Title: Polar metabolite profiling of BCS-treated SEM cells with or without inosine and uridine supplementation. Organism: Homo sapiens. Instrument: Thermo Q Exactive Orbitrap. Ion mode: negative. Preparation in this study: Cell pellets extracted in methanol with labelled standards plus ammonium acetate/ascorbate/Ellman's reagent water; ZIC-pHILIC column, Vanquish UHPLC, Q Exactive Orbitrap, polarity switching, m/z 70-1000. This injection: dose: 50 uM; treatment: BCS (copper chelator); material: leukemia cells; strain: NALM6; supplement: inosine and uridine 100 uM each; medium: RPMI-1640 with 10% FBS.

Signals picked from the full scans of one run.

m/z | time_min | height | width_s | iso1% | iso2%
381.543 | 8.98 | 2.8e5 | 17 | - | -
165.021 | 8.98 | 2.5e5 | 21 | - | -
171.031 | 8.98 | 2.3e5 | 26 | - | -
405.048 | 8.98 | 2.3e5 | 15 | - | -
510.077 | 8.98 | 1.7e5 | 7 | - | -
502.220 | 8.98 | 1.6e5 | 7 | - | -
259.977 | 8.98 | 1.3e5 | 15 | - | -
388.033 | 8.98 | 1.2e5 | 8 | - | -
339.959 | 9.00 | 8.2e5 | 17 | - | -
511.074 | 9.00 | 6.2e5 | 14 | - | -
278.998 | 9.00 | 5.9e5 | 16 | - | -
377.053 | 9.00 | 2.9e5 | 13 | - | -
408.032 | 9.00 | 2.3e5 | 12 | - | -
522.077 | 9.00 | 1.9e5 | 10 | - | -
189.053 | 9.00 | 1.6e5 | 10 | - | -
201.041 | 9.00 | 1.5e5 | 13 | - | -
267.072 | 9.02 | 1.0e6 | 15 | - | -
249.062 | 9.02 | 8.3e5 | 15 | - | -
330.052 | 9.02 | 6.8e5 | 9 | - | -
152.990 | 9.02 | 5.8e5 | 16 | - | -
529.084 | 9.02 | 4.8e5 | 14 | - | -
193.036 | 9.02 | 3.9e5 | 28 | - | -
217.036 | 9.02 | 3.4e5 | 21 | - | -
218.031 | 9.02 | 2.6e5 | 25 | - | -
233.031 | 9.02 | 2.4e5 | 14 | - | -
96.977 | 9.02 | 2.3e5 | 26 | - | -
572.000 | 9.02 | 1.5e5 | 8 | - | -
234.992 | 9.02 | 1.3e5 | 10 | - | -
387.067 | 9.04 | 4.2e5 | 25 | - | -
258.038 | 9.04 | 3.5e5 | 14 | - | -
200.998 | 9.04 | 2.4e5 | 31 | - | -
350.975 | 9.04 | 1.7e5 | 32 | - | -
164.029 | 9.04 | 1.4e5 | 8 | - | -
242.013 | 9.04 | 1.3e5 | 7 | - | -
74.033 | 9.04 | 9.0e4 | 8 | - | -
302.533 | 9.06 | 1.0e6 | 16 | - | -
122.026 | 9.06 | 3.6e5 | 62 | - | -
481.039 | 9.06 | 3.6e5 | 14 | 61 | -
173.027 | 9.06 | 3.0e5 | 14 | - | -
513.090 | 9.06 | 1.9e5 | 21 | - | -
327.034 | 9.06 | 1.5e5 | 17 | - | -
345.023 | 9.08 | 1.1e6 | 15 | - | -
303.053 | 9.08 | 8.5e5 | 9 | - | -
335.043 | 9.08 | 4.9e5 | 17 | - | -
341.005 | 9.08 | 2.8e5 | 9 | - | -
302.056 | 9.08 | 2.4e5 | 6 | - | -
471.025 | 9.08 | 1.7e5 | 22 | - | -
151.995 | 9.08 | 1.0e5 | 9 | - | -
96.970 | 9.10 | 1.5e6 | 7 | - | -
265.056 | 9.10 | 1.1e6 | 20 | 11 | -
364.057 | 9.10 | 1.1e6 | 10 | - | -
346.047 | 9.10 | 1.1e6 | 14 | - | -
613.142 | 9.10 | 5.8e5 | 12 | - | -
362.041 | 9.10 | 4.5e5 | 23 | - | -
311.062 | 9.10 | 4.4e5 | 18 | - | -
129.015 | 9.10 | 3.9e5 | 13 | - | -
207.052 | 9.10 | 3.0e5 | 37 | - | -
359.062 | 9.10 | 2.8e5 | 17 | - | -
103.040 | 9.10 | 2.7e5 | 15 | - | -
394.951 | 9.10 | 1.7e5 | 15 | - | -
333.027 | 9.10 | 1.5e5 | 10 | - | -
240.052 | 9.10 | 1.5e5 | 15 | - | -
463.053 | 9.10 | 1.4e5 | 9 | - | -
289.020 | 9.10 | 9.6e4 | 12 | - | -
164.058 | 9.12 | 1.6e6 | 16 | - | -
168.992 | 9.12 | 1.4e6 | 13 | - | -
191.010 | 9.12 | 5.5e5 | 28 | - | -
564.964 | 9.12 | 3.1e5 | 13 | - | -
383.064 | 9.12 | 2.4e5 | 16 | - | -
583.025 | 9.12 | 2.3e5 | 18 | - | -
585.075 | 9.12 | 1.7e5 | 8 | - | -
111.021 | 9.12 | 1.4e5 | 16 | - | -
279.072 | 9.12 | 1.0e5 | 12 | - | -
119.025 | 9.14 | 3.7e5 | 10 | - | -
353.053 | 9.14 | 2.6e5 | 28 | - | -
139.005 | 9.14 | 2.0e5 | 27 | - | -
351.038 | 9.14 | 1.5e5 | 7 | - | -
183.972 | 9.16 | 5.4e5 | 23 | - | -
559.097 | 9.16 | 3.8e5 | 37 | - | -
567.066 | 9.16 | 2.1e5 | 7 | - | -
128.000 | 9.16 | 1.9e5 | 44 | - | -
202.037 | 9.16 | 1.8e5 | 7 | - | -
346.027 | 9.16 | 1.6e5 | 9 | - | -
129.012 | 9.16 | 1.5e5 | 8 | - | -
355.052 | 9.16 | 1.5e5 | 12 | - | -
227.202 | 9.16 | 1.3e5 | 10 | - | -
96.970 | 9.18 | 1.4e6 | 10 | - | -
428.950 | 9.18 | 4.0e5 | 15 | - | -
412.051 | 9.18 | 2.9e5 | 27 | - | -
601.035 | 9.18 | 2.6e5 | 24 | - | -
130.089 | 9.18 | 2.4e5 | 25 | - | -
183.014 | 9.18 | 2.0e5 | 14 | - | -
380.032 | 9.18 | 1.9e5 | 13 | - | -
84.009 | 9.18 | 1.8e5 | 41 | - | -
294.993 | 9.18 | 1.7e5 | 12 | - | -
427.958 | 9.19 | 6.8e5 | 28 | - | -
253.050 | 9.19 | 6.5e5 | 10 | - | -
217.016 | 9.21 | 8.2e5 | 25 | - | -
147.025 | 9.21 | 6.4e5 | 28 | - | -
227.961 | 9.21 | 3.9e5 | 21 | - | -
129.027 | 9.21 | 2.8e5 | 18 | - | -
377.034 | 9.21 | 2.8e5 | 12 | - | -
113.006 | 9.21 | 1.8e5 | 17 | - | -
381.013 | 9.21 | 1.7e5 | 15 | - | -
386.054 | 9.21 | 1.5e5 | 14 | - | -
256.236 | 9.21 | 1.4e5 | 12 | - | -
523.072 | 9.23 | 1.8e6 | 15 | 21 | -
129.016 | 9.23 | 5.4e5 | 10 | - | -
519.054 | 9.23 | 5.3e5 | 10 | - | -
231.051 | 9.23 | 4.6e5 | 16 | - | -
520.990 | 9.23 | 3.6e5 | 17 | - | -
479.085 | 9.23 | 3.4e5 | 23 | - | -
275.125 | 9.23 | 3.1e5 | 13 | - | -
406.993 | 9.23 | 1.9e5 | 23 | - | -
113.014 | 9.23 | 1.7e5 | 10 | - | -
248.973 | 9.23 | 1.6e5 | 18 | - | -
460.078 | 9.23 | 1.4e5 | 7 | - | -
190.992 | 9.23 | 1.3e5 | 9 | - | -
425.003 | 9.25 | 1.5e6 | 18 | - | -
423.039 | 9.25 | 7.3e5 | 21 | - | -
147.037 | 9.25 | 6.8e5 | 21 | - | -
291.083 | 9.25 | 6.5e5 | 13 | - | -
755.079 | 9.25 | 4.6e5 | 14 | - | -
343.029 | 9.25 | 4.1e5 | 18 | - | -
444.016 | 9.25 | 3.3e5 | 16 | - | -
216.020 | 9.25 | 2.5e5 | 23 | - | -
87.012 | 9.25 | 2.2e5 | 10 | - | -
147.020 | 9.25 | 2.1e5 | 21 | - | -
191.035 | 9.25 | 1.9e5 | 28 | - | -
149.038 | 9.25 | 1.6e5 | 7 | - | -
695.090 | 9.27 | 1.6e6 | 12 | 23 | -
461.024 | 9.27 | 4.0e5 | 15 | - | -
382.965 | 9.27 | 3.2e5 | 12 | - | -
147.022 | 9.27 | 2.5e5 | 18 | - | -
169.009 | 9.27 | 1.4e5 | 13 | - | -
102.263 | 9.27 | 9.6e4 | 14 | - | -
131.000 | 9.29 | 1.1e6 | 24 | - | -
617.032 | 9.29 | 7.7e5 | 14 | 25 | -
426.069 | 9.29 | 3.2e5 | 29 | - | -
281.028 | 9.29 | 3.1e5 | 17 | - | -
689.122 | 9.29 | 2.4e5 | 6 | - | -
183.008 | 9.29 | 2.0e5 | 8 | - | -
198.987 | 9.29 | 1.8e5 | 18 | - | -
167.046 | 9.29 | 1.5e5 | 17 | - | -
443.014 | 9.31 | 1.4e6 | 18 | - | -
152.982 | 9.31 | 8.1e5 | 31 | - | -
441.050 | 9.31 | 6.1e5 | 22 | - | -
599.020 | 9.31 | 5.2e5 | 12 | - | -
405.029 | 9.31 | 5.0e5 | 15 | - | -
213.002 | 9.31 | 3.2e5 | 14 | - | -
561.050 | 9.31 | 2.9e5 | 16 | - | -
426.007 | 9.31 | 2.6e5 | 27 | - | -
121.031 | 9.31 | 2.5e5 | 35 | - | -
251.041 | 9.31 | 1.9e5 | 41 | - | -
283.067 | 9.31 | 1.4e5 | 8 | - | -
505.031 | 9.31 | 1.2e5 | 9 | - | -
209.020 | 9.33 | 5.5e5 | 21 | - | -
635.042 | 9.33 | 4.7e5 | 15 | - | -
208.047 | 9.33 | 4.1e5 | 17 | - | -
361.039 | 9.33 | 3.3e5 | 21 | - | -
421.039 | 9.33 | 2.3e5 | 27 | - | -
579.059 | 9.33 | 2.3e5 | 14 | - | -
633.026 | 9.33 | 2.1e5 | 16 | - | -
171.031 | 9.33 | 1.6e5 | 18 | - | -
199.171 | 9.33 | 1.1e5 | 18 | - | -
129.025 | 9.35 | 4.6e5 | 28 | - | -
124.042 | 9.35 | 1.4e5 | 5 | - | -
343.077 | 9.35 | 1.2e5 | 8 | - | -
191.013 | 9.37 | 7.6e5 | 22 | - | -
502.980 | 9.37 | 3.5e5 | 20 | - | -
76.012 | 9.37 | 2.2e5 | 7 | - | -
459.008 | 9.37 | 2.2e5 | 12 | - | -
251.018 | 9.37 | 1.9e5 | 16 | - | -
363.056 | 9.37 | 1.3e5 | 9 | - | -
455.084 | 9.39 | 2.4e5 | 9 | - | -
152.036 | 9.39 | 2.2e5 | 45 | - | -
567.065 | 9.39 | 1.9e5 | 12 | - | -
194.028 | 9.39 | 1.5e5 | 21 | - | -
555.063 | 9.41 | 1.1e6 | 13 | 18 | -
440.998 | 9.41 | 8.3e5 | 13 | - | -
172.026 | 9.41 | 3.6e5 | 20 | - | -
615.016 | 9.41 | 2.7e5 | 17 | - | -
294.083 | 9.41 | 2.4e5 | 37 | - | -
577.044 | 9.41 | 2.0e5 | 12 | - | -
110.992 | 9.41 | 1.8e5 | 17 | - | -
439.050 | 9.41 | 1.8e5 | 14 | - | -
334.046 | 9.41 | 1.5e5 | 34 | - | -
202.037 | 9.41 | 1.4e5 | 37 | - | -
244.059 | 9.41 | 1.4e5 | 10 | - | -
281.052 | 9.41 | 1.3e5 | 17 | - | -
442.072 | 9.41 | 1.1e5 | 9 | - | -
93.035 | 9.41 | 1.1e5 | 15 | - | -
399.042 | 9.43 | 1.3e6 | 14 | 19 | -
417.052 | 9.43 | 1.2e6 | 13 | - | -
140.013 | 9.43 | 8.5e5 | 24 | - | -
586.992 | 9.43 | 7.1e5 | 6 | - | -
161.010 | 9.43 | 6.1e5 | 52 | - | -
307.989 | 9.43 | 6.1e5 | 5 | - | -
602.987 | 9.43 | 5.7e5 | 8 | - | -
152.990 | 9.43 | 5.6e5 | 70 | - | -
